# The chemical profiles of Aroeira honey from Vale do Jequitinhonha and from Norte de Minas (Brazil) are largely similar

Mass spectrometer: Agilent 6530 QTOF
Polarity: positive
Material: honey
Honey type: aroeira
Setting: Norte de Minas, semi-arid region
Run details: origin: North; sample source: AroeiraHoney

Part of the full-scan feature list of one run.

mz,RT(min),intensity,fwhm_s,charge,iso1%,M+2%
158.998,4.81,1.1e3,10,-,-,-
137.965,4.81,1.1e3,17,-,-,-
230.140,4.81,2.8e3,19,-,-,-
282.132,4.81,1.9e3,8,1,29,-
300.145,4.81,1.4e3,8,-,-,-
298.131,4.82,1.5e3,4,-,-,-
280.119,4.83,3.0e3,15,-,-,-
300.142,4.83,2.0e3,5,-,-,-
236.152,4.83,1.3e3,8,-,-,-
259.071,4.83,1.1e3,6,-,-,-
126.968,4.84,1.1e3,15,-,-,-
441.298,4.85,1.2e3,25,-,-,-
273.185,4.85,1.2e3,5,-,-,-
219.077,4.86,1.4e3,7,-,-,-
126.949,4.86,1.1e3,9,-,-,-
128.049,4.86,1.6e3,9,-,-,-
157.008,4.86,1.5e3,3,-,-,-
943.991,4.87,1.1e3,12,-,-,-
237.087,4.88,4.9e3,7,-,-,-
308.113,4.88,3.8e3,23,-,-,-
148.040,4.89,1.3e3,10,-,-,-
144.101,4.89,1.2e3,21,-,-,-
114.947,4.89,1.1e3,13,-,-,-
134.941,4.90,1.9e3,3,-,-,-
441.803,4.91,1.6e3,37,-,-,-
144.103,4.91,1.4e3,16,-,-,-
298.129,4.92,1.3e3,5,-,-,-
132.102,4.92,2.5e3,7,-,-,-
100.957,4.92,1.9e3,9,-,-,-
144.065,4.92,1.2e3,2,-,-,-
236.149,4.92,1.1e3,5,-,-,-
234.147,4.92,1.1e3,7,-,-,-
167.037,4.93,1.3e3,4,-,-,-
180.976,4.94,1.2e3,6,-,-,-
353.304,4.95,1.3e3,9,-,-,-
122.097,4.96,3.1e3,3,-,-,-
282.135,4.96,2.6e3,29,-,-,-
393.298,4.96,2.5e3,80,-,-,-
109.943,4.96,1.7e3,5,-,-,-
121.029,4.97,3.0e3,7,-,-,-
297.242,4.97,2.3e3,4,1,33,-
279.159,4.97,2.1e3,25,-,-,-
315.157,4.97,2.0e3,3,-,-,-
311.115,4.97,1.2e3,7,-,-,-
309.121,4.97,1.1e3,12,-,-,-
329.172,4.97,2.0e3,36,1,32,-
183.086,4.97,1.5e3,7,-,-,-
273.184,4.97,1.4e3,8,-,-,-
138.059,4.97,1.1e3,8,-,-,-
118.066,4.98,3.3e3,6,-,-,-
103.055,4.98,2.1e3,8,-,-,-
226.046,4.98,1.4e3,7,-,-,-
108.081,4.98,1.2e3,8,-,-,-
122.064,4.98,1.1e3,7,-,-,-
329.085,4.99,3.8e3,9,-,-,-
107.050,4.99,3.2e3,9,-,-,-
220.029,4.99,2.0e3,8,-,-,-
105.042,4.99,1.1e3,6,-,-,-
366.116,5.00,2.5e3,20,-,-,-
365.105,5.00,2.5e3,11,-,-,-
325.271,5.00,1.4e3,6,-,-,-
204.061,5.01,1.3e3,11,-,-,-
137.060,5.02,4.3e3,7,-,-,-
109.065,5.02,3.7e3,7,-,-,-
300.144,5.02,2.0e3,19,-,-,-
122.025,5.02,1.8e3,7,-,-,-
151.027,5.03,1.0e3,4,-,-,-
233.158,5.05,1.3e3,8,-,-,-
273.096,5.08,1.1e3,10,-,-,-
115.039,5.08,1.0e3,8,-,-,-
129.055,5.08,1.2e3,4,-,-,-
250.166,5.09,3.4e3,10,1,20,-
143.034,5.10,2.4e3,19,-,-,-
167.032,5.11,1.2e3,4,-,-,-
127.073,5.11,1.2e3,26,-,-,-
109.102,5.11,1.1e3,6,-,-,-
109.944,5.12,1.3e3,4,-,-,-
180.979,5.12,1.1e3,12,-,-,-
122.097,5.13,2.8e3,3,-,-,-
134.893,5.13,1.6e3,11,-,-,-
167.034,5.13,1.6e3,53,-,-,-
105.033,5.13,1.3e3,7,-,-,-
297.240,5.13,2.4e3,5,-,-,-
316.137,5.13,1.1e3,9,-,-,-
275.109,5.14,1.8e3,8,-,-,-
230.159,5.14,1.2e3,4,-,-,-
179.070,5.15,1.2e3,13,-,-,-
201.006,5.17,1.0e3,3,-,-,-
258.135,5.18,3.0e3,17,-,-,-
295.160,5.18,1.8e3,11,-,-,-
265.024,5.18,1.8e3,12,-,-,-
391.285,5.19,3.0e3,130,-,-,-
125.023,5.19,1.3e3,9,-,-,-
236.150,5.19,1.1e3,12,-,-,-
161.062,5.19,2.3e3,49,-,-,-
152.903,5.19,2.0e3,29,-,-,-
141.958,5.19,1.5e3,16,-,-,-
282.133,5.20,1.7e3,13,-,-,-
441.798,5.20,1.2e3,4,-,-,-
157.009,5.20,1.1e3,19,-,-,-
194.116,5.21,1.1e3,3,-,-,-
506.187,5.23,2.2e3,14,-,-,-
189.066,5.24,2.3e3,5,-,-,-
128.951,5.25,3.6e3,189,-,-,-
149.064,5.25,1.6e3,7,-,-,-
149.059,5.26,1.4e3,6,-,-,-
150.092,5.28,2.5e3,6,-,-,-
125.026,5.28,1.4e3,4,-,-,-
219.048,5.28,1.3e3,18,-,-,-
135.045,5.28,1.1e3,9,-,-,-
250.087,5.29,1.1e3,5,-,-,-
241.154,5.29,3.1e3,9,-,-,-
296.113,5.30,2.4e3,7,-,-,-
175.087,5.30,2.3e3,5,-,-,-
419.315,5.30,1.3e3,20,-,-,-
125.023,5.30,1.3e3,5,-,-,-
141.002,5.30,1.2e3,19,-,-,-
203.081,5.31,2.0e3,7,-,-,-
158.060,5.31,2.0e3,5,-,-,-
273.186,5.31,1.3e3,16,-,-,-
109.101,5.31,1.1e3,5,-,-,-
112.956,5.32,1.9e3,27,-,-,-
132.045,5.33,1.5e3,5,-,-,-
130.065,5.34,1.7e3,10,-,-,-
126.949,5.34,1.2e3,33,-,-,-
111.044,5.34,1.2e3,8,-,-,-
152.981,5.35,1.6e3,23,-,-,-
241.155,5.35,3.0e3,29,-,-,-
140.985,5.35,1.0e3,13,-,-,-
329.172,5.37,1.2e3,21,-,-,-
241.944,5.38,2.4e3,119,-,-,-
132.101,5.38,1.3e3,3,-,-,-
456.207,5.38,1.2e3,9,-,-,-
170.996,5.39,1.7e3,53,-,-,-
152.983,5.39,1.4e3,4,-,-,-
316.997,5.39,1.1e3,4,-,-,-
287.110,5.40,1.1e3,5,-,-,-
265.022,5.40,1.7e3,10,-,-,-
142.123,5.40,1.4e3,7,-,-,-
219.077,5.41,1.0e3,5,-,-,-
178.097,5.42,1.9e3,5,-,-,-
237.088,5.43,4.0e3,6,-,-,-
297.242,5.43,1.6e3,7,-,-,-
214.145,5.43,1.4e3,6,-,-,-
215.014,5.43,1.1e3,3,-,-,-
176.091,5.43,1.1e3,5,-,-,-
121.029,5.44,1.7e3,6,-,-,-
140.956,5.44,1.7e3,40,-,-,-
107.069,5.44,1.4e3,2,-,-,-
109.944,5.44,1.2e3,5,-,-,-
118.063,5.44,1.2e3,5,-,-,-
124.895,5.44,1.0e3,4,-,-,-
128.050,5.45,2.0e3,5,-,-,-
182.997,5.45,1.7e3,7,-,-,-
255.268,5.45,1.1e3,3,-,-,-
259.069,5.46,1.4e3,6,-,-,-
219.074,5.46,1.1e3,4,-,-,-
148.040,5.46,1.5e3,8,-,-,-
478.388,5.47,2.3e3,8,1,30,-
144.102,5.48,1.3e3,10,-,-,-
166.957,5.49,1.4e3,9,-,-,-
129.102,5.49,1.1e3,22,-,-,-
137.964,5.51,1.5e3,30,-,-,-
456.205,5.51,1.4e3,9,-,-,-
102.128,5.51,2.6e3,31,-,-,-
265.025,5.51,1.7e3,15,-,-,-
135.044,5.51,1.3e3,9,-,-,-
299.114,5.51,1.1e3,5,-,-,-
329.084,5.51,1.1e3,6,-,-,-
158.153,5.53,1.1e3,9,-,-,-
131.930,5.54,4.5e3,188,-,-,-
381.144,5.54,2.6e3,93,1,33,-
414.270,5.54,1.7e3,27,-,-,-
127.075,5.54,1.7e3,5,-,-,-
394.208,5.54,1.5e3,14,-,-,-
291.071,5.54,1.4e3,5,-,-,-
236.148,5.54,1.1e3,10,-,-,-
234.158,5.55,1.7e3,10,-,-,-
126.968,5.56,1.4e3,7,-,-,-
120.907,5.56,1.1e3,11,-,-,-
110.069,5.57,1.5e3,9,-,-,-
221.093,5.57,1.2e3,8,-,-,-
140.960,5.58,1.5e3,5,-,-,-
320.122,5.59,2.0e3,5,-,-,-
252.172,5.59,1.3e3,6,-,-,-
204.057,5.59,1.1e3,7,-,-,-
122.968,5.60,1.9e3,11,-,-,-
109.945,5.60,1.2e3,5,-,-,-
162.103,5.61,5.0e3,5,-,-,-
122.096,5.61,2.5e3,4,-,-,-
214.145,5.61,1.8e3,6,-,-,-
160.086,5.61,1.0e3,3,-,-,-
273.185,5.62,1.3e3,4,-,-,-
170.081,5.62,1.2e3,5,-,-,-
141.004,5.62,1.1e3,9,-,-,-
103.055,5.62,1.6e3,4,-,-,-
206.094,5.63,1.1e3,6,-,-,-
118.065,5.64,1.7e3,5,-,-,-
275.110,5.65,2.8e3,5,-,-,-
180.105,5.65,1.1e3,6,-,-,-
